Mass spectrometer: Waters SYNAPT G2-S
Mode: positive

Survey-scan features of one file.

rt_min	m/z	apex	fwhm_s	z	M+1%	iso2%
0.18	307.859	3.8e2	12	-	-	-
0.18	125.965	1.2e2	9	-	-	-
0.26	101.958	1.9e2	10	-	-	-
0.26	199.173	1.1e2	12	-	-	-
0.31	317.053	2.5e2	21	-	-	-
0.31	273.886	2.1e2	10	-	-	-
0.31	91.047	1.5e2	13	-	-	-
0.31	86.011	7.9e1	9	-	-	-
0.33	131.946	2.1e2	9	-	-	-
0.33	125.981	2.0e2	11	-	-	-
0.35	138.956	2.1e2	15	-	-	-
0.35	309.184	1.9e2	6	-	-	-
0.35	390.257	1.2e2	20	-	-	-
0.35	96.965	1.1e2	15	-	-	-
0.38	247.892	2.7e2	18	-	-	-
0.38	199.176	2.3e2	15	-	-	-
0.38	150.909	1.7e2	21	-	-	-
0.38	262.854	1.6e2	30	-	-	-
0.38	245.893	1.1e2	15	-	-	-
0.40	194.113	2.1e2	24	-	-	-
0.40	156.035	2.1e2	14	-	-	-
0.40	170.976	1.7e2	13	-	-	-
0.40	195.996	1.0e2	7	-	-	-
0.43	301.076	4.0e2	40	-	-	-
0.43	199.145	1.8e2	13	-	-	-
0.43	367.265	1.6e2	9	-	-	-
0.43	210.925	1.3e2	11	-	-	-
0.47	194.938	1.5e2	14	-	-	-
0.49	112.965	3.1e2	12	-	-	-
0.49	111.085	1.8e2	24	-	-	-
0.49	368.274	1.3e2	25	-	-	-
0.51	192.154	3.7e2	12	-	-	-
0.51	192.143	1.7e2	16	-	-	-
0.51	70.935	1.6e2	14	-	-	-
0.51	269.873	7.7e1	15	-	-	-
0.53	138.966	4.5e2	5	-	-	-
0.55	171.145	4.6e2	23	-	-	-
0.55	98.964	3.4e2	7	-	-	-
0.57	197.123	2.5e2	17	-	-	-
0.57	219.894	2.2e2	36	-	-	-
